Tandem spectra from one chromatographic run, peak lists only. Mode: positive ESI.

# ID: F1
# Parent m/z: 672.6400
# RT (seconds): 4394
#Peak m/z, norm. int.
671.6310, 390
672.2585, 6
672.3680, 6
672.4153, 7
672.6432, 999
672.8263, 5
672.8704, 6
672.9730, 5

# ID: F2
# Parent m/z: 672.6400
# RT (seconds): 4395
#Peak m/z, norm. int.
653.9181, 190
654.9044, 696
655.7499, 999

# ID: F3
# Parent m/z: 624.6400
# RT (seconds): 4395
#Peak m/z, norm. int.
623.6312, 571
624.2864, 7
624.3318, 7
624.3788, 8
624.4272, 9
624.6415, 999
624.8030, 7
624.8521, 8
624.8976, 7
624.9463, 7

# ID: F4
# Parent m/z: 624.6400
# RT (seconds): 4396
#Peak m/z, norm. int.
606.7131, 999
607.6942, 892

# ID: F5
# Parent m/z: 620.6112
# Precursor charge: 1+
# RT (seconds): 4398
#Peak m/z, norm. int.
619.6001, 366
620.2999, 5
620.3448, 5
620.3876, 5
620.6115, 999
620.8310, 6
620.8769, 6
620.9702, 5

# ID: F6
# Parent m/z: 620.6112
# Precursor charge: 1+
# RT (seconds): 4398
#Peak m/z, norm. int.
602.6999, 609
603.7426, 999

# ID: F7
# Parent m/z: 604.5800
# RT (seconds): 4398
#Peak m/z, norm. int.
603.5696, 345
604.3386, 6
604.3853, 6
604.5811, 999
604.7436, 7
604.7881, 8
604.8333, 7
604.8774, 7
604.9230, 6
604.9675, 6

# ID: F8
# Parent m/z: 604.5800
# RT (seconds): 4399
#Peak m/z, norm. int.
585.8773, 300
586.7852, 999
587.7036, 929

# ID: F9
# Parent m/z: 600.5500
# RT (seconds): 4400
#Peak m/z, norm. int.
95.0856, 6
600.5497, 999

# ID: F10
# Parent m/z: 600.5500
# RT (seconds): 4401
#Peak m/z, norm. int.
383.4140, 223
564.6844, 129
581.9696, 136
582.7857, 835
583.6774, 999

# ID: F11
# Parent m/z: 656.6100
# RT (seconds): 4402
#Peak m/z, norm. int.
655.4104, 6
655.4611, 7
655.6060, 330
656.3725, 6
656.4847, 10
656.6125, 999
656.8359, 8
656.8796, 7
656.9340, 6
656.9858, 6

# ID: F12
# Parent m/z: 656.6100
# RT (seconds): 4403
#Peak m/z, norm. int.
383.4128, 101
439.5101, 175
600.5973, 72
637.9110, 213
638.8607, 788
639.7908, 999

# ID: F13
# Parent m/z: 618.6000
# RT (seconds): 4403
#Peak m/z, norm. int.
617.5840, 312
618.2463, 6
618.2945, 6
618.3406, 7
618.3876, 6
618.5961, 999
618.8062, 8
618.8520, 8
618.8986, 7
618.9457, 6

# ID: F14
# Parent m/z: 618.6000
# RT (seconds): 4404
#Peak m/z, norm. int.
600.7078, 999
601.6891, 978

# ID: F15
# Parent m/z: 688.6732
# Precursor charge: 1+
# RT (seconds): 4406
#Peak m/z, norm. int.
687.6636, 443
688.2130, 5
688.4323, 7
688.6749, 999
688.8723, 6
688.9222, 8
688.9777, 6
689.0341, 6
689.0858, 6

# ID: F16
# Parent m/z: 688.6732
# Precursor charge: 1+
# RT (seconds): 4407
#Peak m/z, norm. int.
670.0442, 203
670.8746, 604
671.7748, 999

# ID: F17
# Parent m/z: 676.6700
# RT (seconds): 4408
#Peak m/z, norm. int.
675.3801, 5
675.6629, 466
676.3881, 7
676.4453, 6
676.6744, 999
676.8703, 7
676.9213, 7
676.9756, 6
677.0275, 6
677.0804, 5

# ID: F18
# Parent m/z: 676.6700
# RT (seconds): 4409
#Peak m/z, norm. int.
657.7716, 171
658.8559, 915
659.7892, 999

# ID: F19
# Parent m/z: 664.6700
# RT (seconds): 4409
#Peak m/z, norm. int.
663.6625, 515
664.3565, 5
664.4037, 6
664.4568, 5
664.6743, 999
664.9005, 6
664.9596, 6

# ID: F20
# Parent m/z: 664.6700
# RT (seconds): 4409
#Peak m/z, norm. int.
551.5137, 28
552.4907, 141
607.5193, 126
608.5425, 999
629.7258, 35
646.8416, 119
647.7889, 102

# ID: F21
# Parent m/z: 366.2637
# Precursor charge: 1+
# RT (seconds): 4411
#Peak m/z, norm. int.
104.0446, 610
105.1290, 695
136.1260, 655
190.9845, 728
245.3023, 838
277.9243, 581
320.3064, 762
327.0668, 621
333.6896, 652
348.2184, 999

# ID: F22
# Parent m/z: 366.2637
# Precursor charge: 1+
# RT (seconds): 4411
#Peak m/z, norm. int.
194.2209, 93
306.2455, 236
307.1969, 101
308.3716, 86
309.1214, 601
310.2634, 93
331.3559, 243
340.0855, 316
348.3474, 999
349.4203, 561

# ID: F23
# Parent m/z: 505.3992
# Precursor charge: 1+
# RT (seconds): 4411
#Peak m/z, norm. int.
95.0856, 895
109.1009, 999
111.1171, 478
123.1167, 559
135.1163, 527
137.1327, 540
169.1007, 439
185.1319, 354
214.2715, 335
425.0079, 347

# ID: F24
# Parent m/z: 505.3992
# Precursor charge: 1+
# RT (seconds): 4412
#Peak m/z, norm. int.
253.2498, 88
393.4358, 81
435.4052, 91
445.4799, 139
447.4268, 90
449.5363, 79
463.5386, 73
487.5456, 999
488.5279, 130
497.2082, 101

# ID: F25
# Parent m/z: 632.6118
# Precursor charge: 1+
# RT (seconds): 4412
#Peak m/z, norm. int.
631.6008, 345
632.2576, 5
632.3066, 6
632.3541, 6
632.4017, 7
632.6123, 999
632.7891, 6
632.8341, 7
632.8821, 6
632.9302, 5

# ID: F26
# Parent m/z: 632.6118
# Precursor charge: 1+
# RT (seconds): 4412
#Peak m/z, norm. int.
614.8025, 663
615.7367, 999

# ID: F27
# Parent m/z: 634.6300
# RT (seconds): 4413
#Peak m/z, norm. int.
633.4883, 5
633.6155, 387
634.3074, 5
634.3520, 5
634.4018, 6
634.6270, 999
634.8386, 6
634.8849, 6

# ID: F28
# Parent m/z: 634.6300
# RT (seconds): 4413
#Peak m/z, norm. int.
616.6833, 396
617.6989, 999

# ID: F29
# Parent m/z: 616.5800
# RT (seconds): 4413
#Peak m/z, norm. int.
615.5685, 313
616.1866, 6
616.2776, 6
616.3253, 7
616.3691, 7
616.4256, 6
616.5810, 999
616.7402, 6
616.7850, 6
616.8343, 7

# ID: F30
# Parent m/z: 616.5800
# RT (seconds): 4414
#Peak m/z, norm. int.
597.8644, 316
598.7896, 786
599.7267, 999

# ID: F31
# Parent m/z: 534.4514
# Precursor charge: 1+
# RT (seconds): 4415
#Peak m/z, norm. int.
95.0857, 611
97.1016, 717
102.1281, 999
109.1014, 793
111.1175, 585
145.1009, 507
169.1014, 731
183.1171, 746
184.1189, 494

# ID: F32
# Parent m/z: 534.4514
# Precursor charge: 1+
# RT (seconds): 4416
#Peak m/z, norm. int.
255.2635, 70
447.4749, 100
460.4633, 66
474.5327, 110
476.4937, 111
498.4848, 111
499.4785, 94
515.9115, 113
516.5416, 999
517.4495, 719

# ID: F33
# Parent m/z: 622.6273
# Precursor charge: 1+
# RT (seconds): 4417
#Peak m/z, norm. int.
621.5004, 12
621.6158, 454
622.3633, 6
622.6271, 999
622.8098, 6
622.8475, 7
622.8945, 6
622.9442, 5
622.9885, 5

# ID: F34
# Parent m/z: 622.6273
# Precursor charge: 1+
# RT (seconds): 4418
#Peak m/z, norm. int.
604.6707, 999
605.6642, 763

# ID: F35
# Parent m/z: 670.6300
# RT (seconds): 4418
#Peak m/z, norm. int.
669.3235, 5
669.4741, 6
669.6208, 360
670.1873, 5
670.2369, 7
670.6287, 999
670.8683, 6
670.9205, 6
670.9722, 6

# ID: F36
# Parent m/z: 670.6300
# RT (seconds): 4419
#Peak m/z, norm. int.
610.5431, 67
634.8510, 64
651.8614, 230
652.8403, 712
653.7613, 999

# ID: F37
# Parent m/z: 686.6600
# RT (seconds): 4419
#Peak m/z, norm. int.
685.4957, 6
685.6467, 411
686.3661, 6
686.4158, 9
686.6587, 999
686.8514, 7
686.9061, 8
686.9597, 7
687.0143, 6
687.0682, 6

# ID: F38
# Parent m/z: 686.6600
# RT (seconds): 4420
#Peak m/z, norm. int.
429.1445, 114
430.1867, 125
431.1979, 251
523.6158, 109
651.7720, 61
667.8632, 227
668.8367, 572
669.7619, 999

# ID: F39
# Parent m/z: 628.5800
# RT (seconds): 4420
#Peak m/z, norm. int.
627.5728, 247
627.6500, 185
628.2189, 5
628.3128, 6
628.3599, 7
628.4035, 6
628.5811, 999
628.7870, 6
628.8365, 7
628.8818, 6

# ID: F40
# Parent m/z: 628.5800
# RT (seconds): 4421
#Peak m/z, norm. int.
558.5976, 115
572.8054, 123
610.7209, 784
611.7095, 999

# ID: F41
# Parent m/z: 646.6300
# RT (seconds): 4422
#Peak m/z, norm. int.
645.6158, 374
646.2037, 6
646.2521, 6
646.3019, 6
646.3524, 8
646.4011, 8
646.4601, 7
646.6271, 999
646.8498, 7
646.8972, 6

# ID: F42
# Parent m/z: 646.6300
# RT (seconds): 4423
#Peak m/z, norm. int.
628.8243, 538
629.7557, 999

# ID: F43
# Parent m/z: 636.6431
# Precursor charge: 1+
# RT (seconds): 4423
#Peak m/z, norm. int.
324.3629, 13
352.3938, 13
618.6913, 15
636.6405, 999

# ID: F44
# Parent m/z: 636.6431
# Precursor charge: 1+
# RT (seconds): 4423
#Peak m/z, norm. int.
618.8620, 999
619.7690, 833

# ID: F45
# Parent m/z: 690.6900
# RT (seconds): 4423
#Peak m/z, norm. int.
689.6786, 470
690.2372, 5
690.2916, 6
690.3482, 6
690.4035, 7
690.4540, 7
690.6897, 999
690.8788, 5
690.9246, 6
690.9707, 5

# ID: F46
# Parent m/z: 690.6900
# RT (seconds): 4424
#Peak m/z, norm. int.
671.8980, 191
672.8783, 687
673.8047, 999

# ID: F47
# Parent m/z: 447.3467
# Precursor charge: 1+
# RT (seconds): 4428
#Peak m/z, norm. int.
99.1234, 170
141.1034, 768
149.0370, 62
289.1198, 999
307.2203, 319

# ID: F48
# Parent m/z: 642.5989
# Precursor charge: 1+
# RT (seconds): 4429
#Peak m/z, norm. int.
95.0857, 6
642.5969, 999

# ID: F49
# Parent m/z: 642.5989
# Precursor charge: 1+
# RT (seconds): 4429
#Peak m/z, norm. int.
624.7673, 760
625.7342, 999

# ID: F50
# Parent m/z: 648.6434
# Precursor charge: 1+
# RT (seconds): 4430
#Peak m/z, norm. int.
647.6317, 413
648.2687, 6
648.3176, 6
648.3707, 9
648.4183, 7
648.6429, 999
648.8194, 6
648.8665, 8
648.9174, 6
648.9666, 6

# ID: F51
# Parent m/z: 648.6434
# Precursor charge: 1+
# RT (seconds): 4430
#Peak m/z, norm. int.
630.7654, 429
631.7546, 999

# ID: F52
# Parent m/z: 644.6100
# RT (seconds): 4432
#Peak m/z, norm. int.
643.6006, 329
644.2470, 5
644.2960, 6
644.3442, 8
644.3950, 7
644.6125, 999
644.7915, 6
644.8380, 8
644.8917, 6
644.9369, 6

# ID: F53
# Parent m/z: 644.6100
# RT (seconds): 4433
#Peak m/z, norm. int.
625.9783, 178
626.8214, 582
627.7623, 999

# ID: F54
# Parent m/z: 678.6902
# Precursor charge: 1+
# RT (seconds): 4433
#Peak m/z, norm. int.
677.3768, 5
677.6770, 514
678.3901, 6
678.4404, 6
678.6881, 999
678.8739, 7
678.9241, 7
678.9702, 6
679.0320, 6

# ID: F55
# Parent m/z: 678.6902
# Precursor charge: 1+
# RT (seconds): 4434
#Peak m/z, norm. int.
660.9537, 600
661.7941, 999

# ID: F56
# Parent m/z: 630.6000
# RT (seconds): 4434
#Peak m/z, norm. int.
629.5842, 299
630.1962, 5
630.2457, 5
630.2902, 7
630.3505, 5
630.3849, 8
630.5966, 999
630.7746, 6
630.8176, 6
630.8657, 6

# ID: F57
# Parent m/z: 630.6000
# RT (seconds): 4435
#Peak m/z, norm. int.
612.6320, 993
613.6796, 999

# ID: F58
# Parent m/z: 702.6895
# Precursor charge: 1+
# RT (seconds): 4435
#Peak m/z, norm. int.
701.6776, 437
702.3754, 6
702.4210, 5
702.4812, 5
702.6891, 999
702.8833, 6
702.9333, 7
702.9897, 6
703.0417, 5

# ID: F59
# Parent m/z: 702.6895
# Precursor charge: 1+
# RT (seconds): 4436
#Peak m/z, norm. int.
683.9299, 267
684.8500, 552
685.7736, 999

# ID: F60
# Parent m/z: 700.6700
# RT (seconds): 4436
#Peak m/z, norm. int.
699.5132, 5
699.6613, 434
700.3196, 6
700.3812, 5
700.4327, 7
700.6752, 999
700.8799, 7
700.9416, 6
700.9910, 6
701.1032, 5

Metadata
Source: Mus musculus; MERS coronavirus
Mass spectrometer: LTQ Orbitrap Velos
Material: lung
Strain: C57BL/6J-hDPP4
Treatment: icMERS-CoV MA1 infection, 5x10^4 pfu
Dose: 5x10^4 pfu
Time: day 7
Method: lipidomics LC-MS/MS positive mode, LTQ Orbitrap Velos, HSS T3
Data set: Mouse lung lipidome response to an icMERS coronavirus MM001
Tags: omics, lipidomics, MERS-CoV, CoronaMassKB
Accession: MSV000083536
